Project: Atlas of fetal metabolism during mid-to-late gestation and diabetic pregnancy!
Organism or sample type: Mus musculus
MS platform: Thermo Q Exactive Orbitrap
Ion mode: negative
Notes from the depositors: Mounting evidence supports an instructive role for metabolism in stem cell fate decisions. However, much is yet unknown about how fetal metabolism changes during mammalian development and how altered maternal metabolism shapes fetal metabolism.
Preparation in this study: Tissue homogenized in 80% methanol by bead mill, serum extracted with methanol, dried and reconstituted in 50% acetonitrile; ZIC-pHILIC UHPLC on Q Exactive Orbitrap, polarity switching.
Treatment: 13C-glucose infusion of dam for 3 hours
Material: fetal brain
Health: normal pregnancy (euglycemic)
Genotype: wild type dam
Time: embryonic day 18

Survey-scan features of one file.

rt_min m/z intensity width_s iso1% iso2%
10.47 272.912 5.1e4 20 - -
10.47 232.881 4.9e4 13 - -
10.47 136.938 4.6e4 20 - -
10.47 336.856 4.2e4 13 - -
10.47 218.903 3.9e4 13 - -
10.47 271.923 3.8e4 13 - -
10.47 238.890 3.7e4 13 - -
10.47 175.935 3.4e4 13 - -
10.47 152.915 3.3e4 20 - -
10.47 339.024 2.7e4 20 - -
10.47 134.914 2.6e4 20 - -
10.47 336.866 2.6e4 13 - -
10.47 298.034 2.4e4 13 - -
10.47 136.950 2.3e4 17 - -
10.47 180.941 2.1e4 17 - -
10.47 253.912 1.8e4 13 - -
10.47 314.893 1.7e4 17 - -
10.47 314.884 1.6e4 13 - -
10.47 374.896 1.5e4 13 - -
10.47 277.022 1.4e4 20 - -
10.47 198.916 1.4e4 20 - -
10.47 625.927 1.2e4 24 - -
10.53 182.933 1.1e5 50 - -
10.53 96.948 6.9e4 20 - -
10.53 238.899 4.0e4 20 - -
10.53 254.989 3.2e4 24 - -
10.53 224.904 2.6e4 20 - -
10.53 336.013 2.5e4 17 - -
10.53 218.942 2.1e4 13 - -
10.53 192.908 2.1e4 17 - -
10.53 182.998 1.7e4 17 - -
10.53 330.028 1.6e4 17 - -
10.53 260.881 1.4e4 13 - -
10.53 120.936 1.3e4 13 - -
10.59 182.986 1.0e5 75 - -
10.59 275.015 4.5e4 24 - -
10.59 602.901 3.6e4 24 - -
10.59 539.979 2.7e4 13 - -
10.64 191.007 8.7e4 23 - -
10.64 463.996 5.2e4 27 - -
10.64 289.988 4.7e4 17 - -
10.64 520.902 3.6e4 27 - -
10.64 290.992 3.5e4 14 - -
10.64 362.048 2.6e4 24 - -
10.64 220.503 2.3e4 20 - -
10.64 265.465 2.3e4 24 - -
10.64 586.056 2.2e4 20 - -
10.64 473.470 2.2e4 13 - -
10.64 180.520 1.8e4 24 - -
10.64 323.026 1.8e4 30 - -
10.64 276.019 1.6e4 20 - -
10.64 392.900 1.3e4 20 - -
10.70 176.017 2.1e5 17 - -
10.70 402.992 1.4e5 24 14 -
10.70 191.048 1.3e5 13 - -
10.70 85.028 1.1e5 27 - -
10.70 131.024 1.1e5 20 - -
10.70 372.967 1.1e5 24 35 -
10.70 296.998 1.0e5 23 32 13
10.70 295.994 9.9e4 23 - -
10.70 526.906 7.3e4 27 22 -
10.70 192.994 6.7e4 20 - -
10.70 177.021 5.7e4 20 - -
10.70 252.958 5.2e4 20 - -
10.70 192.052 5.2e4 27 - -
10.70 374.974 3.8e4 20 - -
10.70 493.942 3.7e4 20 - -
10.70 310.965 3.6e4 20 - -
10.70 371.971 2.8e4 20 - -
10.70 463.980 2.7e4 24 - -
10.70 240.975 2.6e4 17 - -
10.70 522.937 2.6e4 20 - -
10.70 296.002 2.6e4 17 - -
10.70 194.000 2.5e4 27 - -
10.70 234.008 2.1e4 30 - -
10.70 290.965 2.1e4 17 - -
10.70 375.977 1.7e4 17 - -
10.70 158.923 1.7e4 23 - -
10.70 178.024 1.6e4 14 - -
10.70 542.884 1.3e4 17 - -
10.75 113.013 1.7e5 27 - -
10.75 212.987 1.5e5 23 - -
10.75 230.998 1.4e5 27 - -
10.75 87.007 1.2e5 34 - -
10.75 212.999 1.1e5 23 - -
10.75 604.065 9.7e4 17 45 -
10.75 293.995 5.7e4 27 32 -
10.75 114.017 5.5e4 27 - -
10.75 213.991 5.4e4 23 - -
10.75 232.001 5.3e4 23 - -
10.75 214.003 4.8e4 23 - -
10.75 606.071 4.5e4 17 - -
10.75 233.005 4.4e4 27 - -
10.75 215.007 4.4e4 23 - -
10.75 88.010 3.9e4 27 - -
10.75 252.980 3.8e4 27 - -
10.75 86.031 3.7e4 23 - -
10.75 607.074 3.4e4 17 46 -
10.75 310.976 3.3e4 23 - -
10.75 610.085 2.6e4 14 - -
10.75 217.013 2.5e4 27 - -
10.75 624.883 2.2e4 34 - -
10.75 232.995 2.0e4 23 - -
10.75 406.029 1.6e4 14 - -
10.75 216.010 1.5e4 33 - -
10.75 312.983 1.5e4 17 - -
10.75 273.463 1.4e4 20 - -
10.75 312.972 1.2e4 17 - -
10.75 154.963 1.1e4 20 - -
10.81 191.046 1.4e5 20 - -
10.81 190.991 1.1e5 20 - -
10.81 191.025 9.2e4 30 - -
10.81 366.023 5.8e4 20 28 -
10.81 214.994 5.6e4 23 - -
10.81 192.049 5.6e4 27 - -
10.81 193.055 5.6e4 27 - -
10.81 190.981 5.3e4 17 - -
10.81 182.929 4.9e4 27 - -
10.81 192.997 4.7e4 33 - -
10.81 191.994 4.4e4 20 - -
10.81 192.028 4.3e4 30 - -
10.81 191.053 4.2e4 23 - -
10.81 234.982 3.9e4 33 - -
10.81 191.004 3.2e4 23 - -
10.81 214.984 2.5e4 17 - -
10.81 246.975 2.1e4 27 - -
10.81 215.997 2.0e4 20 - -
10.81 193.061 1.9e4 14 - -
10.81 300.948 1.8e4 23 - -
10.81 193.042 1.7e4 23 - -
10.81 194.037 1.7e4 23 - -
10.81 253.983 1.7e4 27 - -
10.81 89.013 1.6e4 23 - -
10.81 236.988 1.5e4 20 - -
10.81 182.507 1.4e4 14 - -
10.81 155.106 1.2e4 123 - -
10.81 112.997 1.2e4 116 - -
10.81 311.980 1.2e4 33 - -
10.81 228.973 1.2e4 27 - -
10.87 191.044 1.0e5 23 - -
10.87 262.055 8.1e4 20 - -
10.87 193.052 5.7e4 27 - -
10.87 161.992 1.9e4 142 - -
10.87 332.946 1.6e4 30 - -
10.87 332.958 1.5e4 37 - -
10.87 185.116 1.1e4 63 - -
10.92 341.996 1.3e5 30 - -
10.92 345.006 9.9e4 30 - -
10.92 342.999 6.2e4 30 - -
10.92 190.986 5.3e4 13 - -
10.92 404.128 4.9e4 17 - -
10.92 244.044 2.0e4 20 - -
10.92 169.992 1.7e4 17 - -
10.92 169.085 1.6e4 284 - -
10.92 171.999 1.6e4 48 - -
10.92 235.985 1.4e4 33 - -
10.92 193.096 1.3e4 23 - -
10.92 274.974 1.2e4 30 - -
10.98 175.023 1.0e5 34 - -
10.98 205.033 8.8e4 20 - -
10.98 128.070 4.3e4 30 - -
10.98 344.003 3.5e4 30 - -
10.98 260.473 3.4e4 27 - -
10.98 191.088 3.0e4 30 - -
10.98 187.143 2.7e4 23 - -
10.98 176.934 2.2e4 85 - -
10.98 300.456 1.8e4 30 - -
10.98 362.974 1.6e4 30 - -
10.98 170.494 1.5e4 30 - -
10.98 220.898 1.1e4 65 - -
10.98 185.027 1.1e4 43 - -
11.03 251.468 1.8e5 27 19 -
11.03 503.941 1.0e5 23 - -
11.03 249.143 8.5e4 20 - -
11.03 525.015 4.9e4 20 - -
11.03 264.973 4.3e4 27 - -
11.03 252.466 2.3e4 23 - -
11.03 361.971 2.3e4 27 - -
11.03 525.922 2.0e4 30 - -
11.03 363.978 1.8e4 27 - -
11.03 364.982 1.3e4 51 - -
11.09 304.076 2.1e5 17 - -
11.09 184.931 3.6e4 102 - -
11.09 184.951 3.3e4 98 - -
11.09 189.123 2.7e4 23 - -
11.09 286.066 1.8e4 13 - -
11.09 238.908 1.7e4 106 - -
11.09 169.490 1.4e4 33 - -
11.14 304.059 1.5e5 20 13 -
11.14 462.063 9.7e4 17 49 -
11.14 370.018 5.2e4 24 - -
11.14 230.528 5.1e4 17 - -
11.14 248.021 4.4e4 27 - -
11.14 464.070 2.9e4 17 - -
11.14 231.030 2.6e4 13 - -
11.14 484.045 2.1e4 13 - -
11.14 338.046 1.7e4 27 - -
11.14 204.031 1.6e4 27 - -
11.14 313.002 1.6e4 79 - -
11.14 231.531 1.5e4 14 - -
